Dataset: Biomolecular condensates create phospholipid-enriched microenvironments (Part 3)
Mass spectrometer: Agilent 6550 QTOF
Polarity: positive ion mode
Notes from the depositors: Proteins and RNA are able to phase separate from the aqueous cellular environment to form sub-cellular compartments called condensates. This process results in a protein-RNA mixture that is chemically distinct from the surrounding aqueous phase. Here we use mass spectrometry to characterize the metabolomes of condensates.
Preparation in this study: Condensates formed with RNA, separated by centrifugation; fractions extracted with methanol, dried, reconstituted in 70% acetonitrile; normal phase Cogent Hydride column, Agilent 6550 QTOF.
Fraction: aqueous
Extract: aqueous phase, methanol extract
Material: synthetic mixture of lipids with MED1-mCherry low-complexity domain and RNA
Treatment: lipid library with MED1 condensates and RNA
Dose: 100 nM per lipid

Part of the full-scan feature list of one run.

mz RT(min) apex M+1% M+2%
287.187 1.63 9.6e4 - -
444.380 1.63 6.4e4 28 -
425.368 1.63 6.1e4 30 -
510.436 1.65 2.8e5 30 -
502.374 1.65 1.5e5 37 -
364.055 1.65 5.8e4 - -
533.280 1.65 5.7e4 40 -
482.403 1.67 1.4e6 26 -
514.052 1.67 2.0e5 - -
518.358 1.67 1.8e5 - -
596.507 1.67 1.6e5 - -
496.419 1.67 1.0e5 - -
526.429 1.68 1.1e6 30 -
569.094 1.68 4.1e5 25 30
434.309 1.68 2.1e5 26 -
291.176 1.68 1.7e5 - -
546.396 1.68 1.7e5 - -
570.456 1.70 9.3e5 34 -
512.413 1.70 2.0e5 - -
344.259 1.70 1.9e5 - -
154.084 1.70 1.3e5 - -
540.441 1.70 1.0e5 - -
584.470 1.70 6.0e4 - -
614.483 1.72 5.1e5 35 -
257.219 1.72 1.7e5 - -
700.555 1.72 6.6e4 - -
294.098 1.73 2.1e6 - -
338.340 1.73 1.0e6 22 3
772.614 1.73 1.2e5 52 -
600.467 1.73 6.2e4 - -
329.240 1.73 5.5e4 - -
315.079 1.75 6.3e5 12 -
442.336 1.76 5.3e4 - -
658.510 1.78 3.4e5 36 -
744.583 1.78 6.6e4 - -
816.641 1.80 1.4e5 46 -
380.014 1.80 6.8e4 - -
644.494 1.80 5.5e4 - -
702.536 1.83 1.7e5 39 -
60.043 1.85 6.9e4 - -
296.130 1.88 6.5e4 - -
860.667 1.90 5.3e4 49 -
321.128 1.93 5.4e4 - -
325.201 1.95 1.3e5 - -
307.113 1.95 1.0e5 - -
277.181 1.95 7.6e4 - -
209.117 1.95 7.1e4 - -
237.112 1.96 5.3e5 15 -
294.178 1.96 3.4e5 - -
221.117 1.96 1.4e5 19 -
238.143 1.96 6.1e4 - -
321.315 1.96 5.5e4 30 -
227.198 1.96 5.3e4 - -
310.201 1.98 5.7e5 - -
294.205 1.98 3.0e5 - -
773.588 1.98 7.7e4 64 20
415.211 1.98 6.6e4 26 -
226.180 2.00 3.9e5 17 -
308.206 2.00 1.5e5 - -
351.227 2.00 8.1e4 - -
292.190 2.00 7.6e4 - -
746.562 2.00 5.9e4 45 -
244.190 2.01 3.1e5 - -
311.192 2.05 1.8e5 - -
227.052 2.05 5.5e4 - -
792.629 2.06 1.2e5 59 -
212.164 2.06 9.8e4 - -
381.986 2.06 9.6e4 15 37
230.175 2.06 7.5e4 19 -
674.463 2.06 7.3e4 46 -
146.081 2.13 2.3e5 9 -
346.010 2.15 5.4e4 - -
250.987 2.33 1.9e5 - -
276.268 2.36 8.9e4 - -
208.169 2.38 1.7e5 - -
248.237 2.39 1.3e5 22 -
262.252 2.39 7.2e4 21 -
378.239 2.41 7.9e4 25 -
154.016 2.41 5.5e4 - -
516.209 2.43 4.7e5 27 12
590.207 2.43 1.9e5 32 7
466.175 2.43 1.9e5 19 -
573.180 2.43 1.4e5 32 18
220.205 2.43 1.1e5 22 -
449.149 2.43 9.4e4 21 -
326.378 2.43 8.6e4 24 -
234.221 2.43 8.2e4 19 -
168.011 2.44 2.2e5 9 -
134.081 2.44 7.5e4 - -
332.331 2.44 6.5e4 33 -
502.193 2.46 1.2e5 28 12
340.357 2.46 6.9e4 27 -
206.190 2.46 6.6e4 - -
368.388 2.46 5.6e4 - -
312.326 2.48 8.3e4 25 -
206.102 2.48 7.1e4 - -
192.174 2.48 5.8e4 - -
284.295 2.49 7.9e4 - -
242.284 2.49 6.1e4 - -
446.072 2.49 5.2e4 26 -
350.059 2.51 2.1e6 12 17
262.180 2.51 1.5e5 20 -
196.046 2.51 1.2e5 - -
149.010 2.51 6.8e4 - -
266.212 2.52 1.8e5 - -
219.174 2.52 1.3e5 - -
279.207 2.54 7.3e5 18 -
348.043 2.56 1.7e5 15 -
295.203 2.56 7.3e4 - -
130.159 2.56 6.2e4 - -
277.192 2.58 3.3e6 16 -
170.117 2.58 1.4e5 - -
500.039 2.58 6.8e4 - -
354.228 2.58 5.7e4 - -
282.207 2.58 5.6e4 - -
198.149 2.59 6.3e4 - -
132.066 2.59 6.2e4 - -
557.098 2.62 1.1e5 - -
293.100 2.66 1.8e7 13 2
160.060 2.66 1.5e5 - -
159.077 2.67 5.6e4 - -
293.173 2.69 2.3e6 15 -
371.076 2.69 9.1e4 - -
187.072 2.69 9.1e4 - -
237.113 2.71 4.6e5 16 -
307.114 2.71 1.1e5 - -
930.191 2.71 9.2e4 39 -
251.237 2.74 9.4e4 - -
61.039 2.74 7.3e4 - -
192.087 2.77 1.3e5 - -
321.130 2.77 1.0e5 - -
176.092 2.79 1.7e5 13 -
158.081 2.79 1.0e5 - -
174.076 2.82 1.2e5 - -
195.124 2.84 6.2e5 - -
235.093 2.86 1.2e5 - -
132.076 2.94 5.3e4 - -
307.119 2.96 8.4e4 - -
139.062 3.07 4.4e5 7 -
121.051 3.07 2.5e5 - -
259.142 3.14 7.0e4 - -
294.219 3.19 1.7e5 - -
245.123 3.30 8.8e4 - -
256.186 3.32 2.4e5 16 -
239.160 3.34 8.8e5 12 -
131.092 3.37 5.4e4 - -
250.134 3.44 8.6e4 - -
160.061 3.68 1.5e5 - -
227.176 3.82 1.4e5 16 -
283.176 3.87 5.9e5 15 -
300.203 3.90 1.1e6 14 2
189.087 3.98 2.8e5 9 -
187.072 3.98 1.2e5 - -
159.077 3.98 7.9e4 - -
131.082 4.00 6.5e4 - -
247.094 4.01 5.6e4 - -
295.105 4.26 3.9e5 - -
293.101 4.28 1.8e7 - -
294.209 4.29 1.5e5 - -
294.104 4.34 2.3e6 - -
208.118 4.41 1.2e5 - -
327.202 4.59 1.8e5 - -
344.229 4.61 1.1e6 16 3
196.064 4.74 1.0e5 - -
265.140 4.92 7.3e4 - -
294.209 4.94 1.5e5 - -
348.043 4.94 5.7e4 - -
388.255 5.35 8.3e5 18 3
292.114 5.54 8.1e4 - -
432.282 5.97 6.4e5 21 4
294.209 5.98 1.3e5 - -
350.059 6.02 2.9e5 14 19
294.209 6.08 1.3e5 - -
593.443 6.18 6.4e4 70 -
321.130 6.23 1.8e5 14 -
279.207 6.35 2.0e5 - -
560.328 6.40 5.2e4 - -
294.209 6.41 1.3e5 - -
210.080 6.41 9.1e4 - -
139.050 6.45 6.8e4 - -
476.308 6.50 5.8e5 23 4
615.457 6.53 7.9e4 70 -
453.344 6.66 1.1e5 26 -
294.209 6.83 1.3e5 - -
604.354 6.84 5.6e4 - -
277.192 6.86 1.4e6 17 -
637.469 6.86 8.6e4 70 -
520.333 6.99 4.3e5 25 6
294.210 7.12 1.3e5 - -
143.082 7.12 5.5e4 - -
659.483 7.16 8.0e4 71 -
921.244 7.21 1.2e5 33 -
317.056 7.21 6.6e4 - -
648.380 7.27 5.4e4 - -
134.081 7.36 1.8e5 - -
235.180 7.39 6.3e4 - -
564.360 7.42 3.9e5 26 6
681.496 7.42 7.9e4 79 -
331.259 7.44 5.8e4 - -
166.086 7.49 1.3e5 - -
